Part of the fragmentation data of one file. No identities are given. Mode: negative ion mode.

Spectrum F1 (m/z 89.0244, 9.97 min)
43.0189 17
89.0244 100

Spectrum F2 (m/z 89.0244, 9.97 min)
43.0190 17
89.0245 100

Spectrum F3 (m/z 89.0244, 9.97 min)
43.0190 23
89.0245 100

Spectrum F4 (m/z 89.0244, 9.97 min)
43.0190 16
89.0246 100

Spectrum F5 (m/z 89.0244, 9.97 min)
43.0189 24
89.0244 100

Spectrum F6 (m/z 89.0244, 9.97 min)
43.0190 17
89.0245 100

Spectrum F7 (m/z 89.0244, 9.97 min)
43.0190 11
89.0245 100

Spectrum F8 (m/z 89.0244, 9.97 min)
43.0189 10
89.0245 100

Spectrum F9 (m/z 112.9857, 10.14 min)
41.9985 8
44.9982 100
112.9859 21

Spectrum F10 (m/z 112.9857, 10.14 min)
41.9986 15
44.9982 100
112.9860 26

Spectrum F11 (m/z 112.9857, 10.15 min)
41.9985 16
44.9982 100
112.9859 16

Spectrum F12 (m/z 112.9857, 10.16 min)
41.9986 9
44.9982 100
112.9860 22

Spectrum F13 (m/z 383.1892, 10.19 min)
116.9285 82
383.1890 100

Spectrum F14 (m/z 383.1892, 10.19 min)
80.0016 5
89.0244 7
99.9258 5
100.9336 33
112.9857 7
115.9208 51
116.9209 6
116.9286 10
120.0316 6
126.9647 10
132.8679 6
134.8653 5
134.8947 9
144.9234 32
145.9630 35
146.9659 4
172.9913 7
186.9706 4
202.0788 100
203.0821 17
216.9445 5
311.1687 5
325.1844 5

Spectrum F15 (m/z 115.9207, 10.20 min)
113.9263 5
115.9208 100

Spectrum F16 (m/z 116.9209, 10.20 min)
113.9263 40
116.9209 100

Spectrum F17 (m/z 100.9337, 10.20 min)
98.9392 5
100.9337 100

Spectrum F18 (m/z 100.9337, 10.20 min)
99.9258 43
100.9336 100

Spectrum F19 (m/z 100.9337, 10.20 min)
99.9258 100
100.9045 15
100.9258 16
100.9337 19
100.9461 18

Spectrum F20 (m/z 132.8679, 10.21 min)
115.9209 48
132.8681 100

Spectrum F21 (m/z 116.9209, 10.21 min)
116.9291 100
117.0204 13

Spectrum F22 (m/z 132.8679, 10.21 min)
115.9208 56
132.8680 100

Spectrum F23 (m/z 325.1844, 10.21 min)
80.0016 5
89.0244 6
99.9258 6
100.9336 33
112.9857 9
115.9208 54
116.9209 6
116.9286 10
120.0316 7
126.9647 11
132.8679 9
134.8652 7
134.8947 10
144.9234 33
145.9630 34
172.9913 7
186.9707 4
196.9761 5
202.0788 100
203.0821 17
216.9446 4
311.1687 6
325.1844 6

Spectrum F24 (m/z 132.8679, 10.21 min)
115.9208 45
132.8680 100

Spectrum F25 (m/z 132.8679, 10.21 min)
115.9207 100
132.8678 97

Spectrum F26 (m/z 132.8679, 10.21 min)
115.9208 77
132.8680 100

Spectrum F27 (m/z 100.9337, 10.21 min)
57.9935 8
100.9336 100

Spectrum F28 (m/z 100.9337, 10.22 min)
99.9258 58
100.9047 20
100.9259 28
100.9338 100

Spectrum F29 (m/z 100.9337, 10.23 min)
99.9257 100
100.9046 33
100.9258 45
100.9337 68
100.9461 36

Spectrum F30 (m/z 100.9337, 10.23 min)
99.9256 12
100.9335 100

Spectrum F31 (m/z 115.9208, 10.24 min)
99.9258 23
115.9208 100

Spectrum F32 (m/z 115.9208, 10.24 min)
99.9258 27
115.9208 100

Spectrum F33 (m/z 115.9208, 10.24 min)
99.9258 4
115.9208 100

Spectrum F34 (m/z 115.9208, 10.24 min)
99.9258 4
115.9209 100

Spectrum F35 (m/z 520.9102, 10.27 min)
112.9856 100
248.9603 33

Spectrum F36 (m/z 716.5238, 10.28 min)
199.1704 16
255.2330 32
281.2487 74
648.4615 17
716.5312 100

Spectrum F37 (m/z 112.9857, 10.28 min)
41.9986 11
44.9983 100

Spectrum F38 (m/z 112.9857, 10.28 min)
41.9986 12
44.9982 100
112.9859 22

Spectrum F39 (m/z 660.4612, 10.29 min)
199.1703 100
660.4611 48

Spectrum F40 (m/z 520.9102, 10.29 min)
112.9857 100
248.9604 68
316.9479 38

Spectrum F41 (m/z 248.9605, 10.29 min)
112.9857 100

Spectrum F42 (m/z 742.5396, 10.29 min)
742.5396 100

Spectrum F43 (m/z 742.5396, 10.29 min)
199.1705 19
281.2489 99
606.4146 13
674.4026 8
742.5443 100

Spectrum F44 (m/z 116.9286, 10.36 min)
73.0295 6
99.9258 22
116.9287 100

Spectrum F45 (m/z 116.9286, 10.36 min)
116.9286 100

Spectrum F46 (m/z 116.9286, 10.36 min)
73.0295 5
99.9258 22
116.9287 100

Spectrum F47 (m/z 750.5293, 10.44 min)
750.5293 100

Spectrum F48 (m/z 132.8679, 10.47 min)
115.9208 52
132.8680 100

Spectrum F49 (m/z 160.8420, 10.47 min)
158.8466 6
160.8420 100

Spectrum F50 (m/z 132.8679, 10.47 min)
132.8679 100

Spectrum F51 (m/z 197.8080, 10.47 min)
160.8421 37
162.8391 100
197.8080 66
